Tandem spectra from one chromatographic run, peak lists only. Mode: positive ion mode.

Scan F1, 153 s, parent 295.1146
133.053:17
145.050:28
152.040:21
165.091:16
181.037:18
195.013:16
197.058:16
205.034:16
210.037:20
212.865:38
215.899:25
217.071:16
233.060:19
247.066:17
253.086:16
258.888:16
265.102:15
270.920:18
275.199:17
275.974:20
276.930:22
277.043:13
277.116:17
279.037:13
281.082:16
284.091:17
289.020:14
295.113:100

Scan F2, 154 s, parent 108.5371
87.004:99
88.022:13
96.994:100
101.061:19
102.870:31

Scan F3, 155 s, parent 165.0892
84.960:7
96.997:13
110.976:5
124.073:6
125.986:10
132.031:11
145.037:4
145.989:7
147.985:10
152.054:7
165.088:100

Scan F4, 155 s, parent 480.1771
163.073:16
187.038:20
201.008:25
249.142:14
250.076:37
259.082:32
278.059:15
285.114:20
297.127:17
310.090:14
315.122:19
320.104:14
328.879:16
329.155:14
345.099:14
348.133:14
348.810:18
365.141:15
376.124:20
386.003:21
392.844:15
402.055:15
423.034:16
433.273:16
446.876:16
464.873:19
469.232:17
480.174:100

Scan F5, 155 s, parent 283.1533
107.046:5
107.083:5
108.044:4
153.092:4
156.010:12
175.073:3
205.044:3
209.051:3
209.101:3
225.099:4
226.113:3
227.204:4
227.882:5
239.046:4
242.898:6
248.102:4
255.066:3
260.915:4
263.906:5
264.047:4
265.135:7
266.142:3
266.951:2
270.925:7
276.919:4
277.069:6
281.130:11
283.151:100

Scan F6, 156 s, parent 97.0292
78.998:100

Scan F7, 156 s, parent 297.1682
185.898:15
196.025:14
203.070:14
205.020:17
207.899:12
215.030:12
218.037:17
220.056:14
222.889:13
236.876:14
241.084:12
247.067:12
250.078:23
257.257:12
258.912:11
259.050:17
267.098:11
269.074:11
272.084:15
273.112:13
278.922:19
279.124:21
279.947:11
281.087:23
286.066:15
295.095:13
295.149:27
297.169:100

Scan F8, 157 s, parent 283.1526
108.045:8
151.008:9
156.011:10
177.003:7
181.050:6
183.058:7
185.119:6
189.012:6
190.184:7
193.060:10
196.029:8
203.944:9
213.080:9
232.065:8
239.143:6
241.008:7
248.941:8
253.047:10
263.081:9
263.904:11
269.912:11
270.921:9
273.003:7
274.967:8
275.021:6
279.032:9
281.139:34
283.149:100

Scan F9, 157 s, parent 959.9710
145.052:14
175.075:12
207.066:12
279.048:12
291.088:9
395.935:10
410.925:14
442.033:9
446.861:10
448.693:11
545.211:11
597.813:11
625.014:10
667.106:10
675.755:14
733.658:10
736.240:10
746.862:10
777.142:12
823.091:11
826.077:10
832.790:10
844.119:10
863.667:15
944.009:22
949.967:9
957.968:11
959.967:100

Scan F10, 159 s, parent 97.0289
78.996:100

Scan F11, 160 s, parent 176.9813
97.992:13
113.989:12
116.976:5
134.934:13
140.957:13
141.970:12
149.010:10
157.973:19
158.006:19
158.115:9
158.959:13
159.972:12
160.055:10
161.005:4
165.020:7
175.036:15
176.982:100

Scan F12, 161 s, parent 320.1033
97.029:16
98.976:13
100.992:14
121.066:13
133.067:14
163.030:12
167.074:31
181.045:25
181.086:18
188.084:13
190.096:13
205.895:12
218.891:12
223.071:16
224.891:13
243.021:15
249.113:17
250.122:15
254.874:14
283.102:14
284.070:16
291.075:13
291.122:12
301.072:17
302.134:14
308.093:19
311.100:27
320.104:100

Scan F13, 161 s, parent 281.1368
150.033:14
171.110:14
175.042:13
181.126:10
182.016:10
187.898:9
189.128:9
193.945:13
199.935:13
202.934:12
204.932:10
218.891:11
226.886:9
239.103:14
241.037:11
244.020:11
245.068:9
245.151:9
246.068:9
246.899:11
258.902:13
259.054:11
267.917:10
268.902:15
269.915:10
270.931:15
279.120:16
281.136:100

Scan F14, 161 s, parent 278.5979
95.085:21
99.080:25
101.016:23
145.045:19
149.048:21
152.043:23
155.046:35
161.994:24
167.066:18
179.038:20
183.084:23
212.918:43
215.890:18
223.090:30
224.909:22
225.043:21
226.934:19
230.934:26
234.926:22
252.910:20
258.082:100
261.107:18
266.948:31
267.086:59
269.909:19
270.938:22
276.095:91
276.938:23

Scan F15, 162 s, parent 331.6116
97.028:11
98.975:24
127.039:12
158.996:18
167.069:44
177.005:20
181.091:16
188.080:14
202.043:16
204.080:17
206.097:11
208.056:13
219.103:12
243.114:12
249.112:54
276.904:17
290.093:13
294.918:29
299.090:18
300.062:12
306.899:12
311.097:15
312.933:35
313.938:13
320.100:100
321.104:24
329.107:60
330.111:17

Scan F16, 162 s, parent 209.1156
97.068:3
97.993:4
99.048:6
105.033:6
121.058:4
143.995:3
147.112:4
148.067:6
162.010:3
165.048:10
166.953:5
167.037:4
175.099:1
179.071:5
184.962:6
188.969:6
189.992:2
192.146:4
194.906:3
199.924:2
200.078:5
205.946:7
209.117:100

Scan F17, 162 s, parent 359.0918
98.976:14
116.988:16
135.044:12
158.998:13
167.075:12
181.047:15
187.073:21
200.086:10
201.012:11
207.102:11
209.064:10
217.033:10
237.012:9
237.089:10
249.113:50
263.118:9
269.092:10
290.895:13
310.128:9
311.097:20
315.155:10
320.101:100
321.075:9
327.086:10
329.108:64
337.055:9
342.156:10
357.173:14

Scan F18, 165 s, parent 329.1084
155.106:48
158.997:45
177.007:49
181.047:47
183.138:57
185.035:38
201.010:39
209.086:34
217.019:33
231.143:41
243.012:36
248.940:34
249.110:64
265.168:34
266.082:37
276.906:93
279.072:36
281.083:40
283.119:35
294.914:37
307.096:34
312.929:62
320.110:100
320.236:48
320.882:51
321.006:35
327.087:62
329.105:49

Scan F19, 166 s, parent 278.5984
109.030:14
167.068:12
181.047:49
186.063:18
193.038:21
194.908:14
207.079:17
209.027:25
211.071:25
214.028:17
215.061:13
221.094:12
228.072:18
228.162:13
233.121:12
237.024:39
238.058:12
248.944:18
249.075:30
253.119:12
254.109:15
258.084:16
258.215:16
263.033:14
267.086:100
271.940:16
276.094:20
276.938:33

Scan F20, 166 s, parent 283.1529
99.041:2
108.045:3
110.037:3
123.041:2
133.089:2
151.039:2
156.011:6
165.090:5
167.068:6
181.050:20
182.055:4
183.102:2
205.119:2
219.018:3
233.113:2
237.032:5
248.173:2
251.124:47
251.185:2
252.128:8
253.137:2
254.062:2
265.145:6
266.149:6
270.055:3
281.105:3
281.140:2
283.152:100

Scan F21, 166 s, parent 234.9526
99.044:15
114.113:9
146.031:4
161.108:10
163.024:10
167.115:22
172.056:19
173.018:18
179.996:11
180.071:18
180.915:15
188.173:13
198.929:44
199.030:16
200.923:12
205.083:17
211.089:16
216.940:15
217.038:11
217.071:21
218.215:4
219.102:18
222.064:16
223.955:18
225.067:24
234.953:100

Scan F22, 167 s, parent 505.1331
181.047:15
206.020:5
263.099:5
264.088:5
271.089:5
302.292:7
302.871:4
354.175:5
357.918:5
365.097:5
380.457:5
389.135:5
403.093:5
403.132:8
419.123:5
420.065:5
431.094:5
440.073:5
446.417:5
446.829:5
452.792:6
453.896:5
457.101:7
467.150:7
467.465:5
474.127:6
502.140:9
505.134:100

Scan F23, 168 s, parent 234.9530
123.045:10
148.998:11
167.044:6
181.054:7
184.942:8
190.090:9
192.102:13
198.936:8
201.099:5
214.115:12
216.953:6
219.102:10
222.058:10
223.085:9
225.065:16
226.064:8
227.128:10
231.927:4
234.953:100

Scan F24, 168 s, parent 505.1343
127.038:6
140.042:5
173.012:5
211.076:7
225.009:5
239.138:5
249.110:5
267.162:7
285.107:6
288.021:7
334.117:5
342.924:5
351.095:5
354.802:6
358.114:5
363.069:4
411.201:6
424.868:7
432.469:5
441.508:5
445.202:5
455.414:5
490.165:5
495.155:8
496.167:5
498.836:6
503.172:6
505.134:100

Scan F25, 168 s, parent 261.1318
136.057:3
149.101:6
151.041:5
161.066:6
181.032:6
181.058:4
191.074:5
194.194:7
198.051:6
200.119:4
205.079:5
221.051:4
223.049:3
230.053:9
230.788:1
232.102:6
240.130:8
241.070:9
242.944:7
243.050:5
251.130:7
252.027:4
252.068:6
254.953:7
261.129:100

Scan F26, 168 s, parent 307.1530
126.976:7
147.080:7
157.033:7
167.066:6
176.047:6
179.066:7
194.994:7
195.021:8
195.071:8
201.005:7
211.071:8
223.101:9
236.072:9
237.093:7
241.106:7
243.090:6
251.124:21
254.876:7
257.070:7
265.074:7
266.079:29
267.087:7
270.924:10
272.082:7
288.069:6
296.894:7
305.136:13
307.152:100

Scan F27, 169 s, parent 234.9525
126.034:9
150.997:2
169.070:8
172.059:8
179.035:10
188.970:5
193.076:7
193.954:10
194.126:4
198.955:8
200.932:8
203.069:9
216.924:3
216.944:9
218.938:7
219.103:6
219.176:3
223.085:7
224.081:7
232.092:8
233.117:6
234.950:100

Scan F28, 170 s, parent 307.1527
116.988:6
181.057:7
189.037:7
219.016:6
230.073:5
235.069:5
237.999:5
241.037:5
243.018:5
247.014:5
249.113:15
250.112:5
258.086:9
265.145:5
268.091:6
270.916:8
275.894:6
283.047:8
289.147:5
291.045:5
291.089:5
291.157:6
296.087:6
298.048:5
298.228:6
302.091:5
305.161:17
307.150:100

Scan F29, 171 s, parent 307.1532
133.064:4
164.998:4
181.048:31
185.031:5
194.077:4
220.028:4
224.921:4
230.930:4
237.026:7
238.896:4
247.894:5
249.071:4
249.111:8
251.126:11
251.960:4
255.048:4
258.086:15
265.074:16
267.087:5
272.134:4
285.075:4
289.149:5
292.132:4
299.900:4
302.998:4
305.093:5
305.150:13
307.152:100

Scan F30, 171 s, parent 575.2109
235.165:2
246.026:2
249.119:2
265.148:2
273.095:2
281.073:2
291.037:2
299.012:2
312.063:2
312.102:2
319.097:2
347.842:2
364.112:2
395.033:2
402.129:2
415.167:2
424.039:2
428.849:3
440.782:3
470.146:2
477.155:2
495.257:2
507.183:2
562.639:3
572.204:6
572.716:3
573.694:2
575.212:100

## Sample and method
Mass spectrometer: maXis
Run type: blank
Method: C18 reverse phase, ESI positive, maXis
Data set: Shiseido skin samples
MassIVE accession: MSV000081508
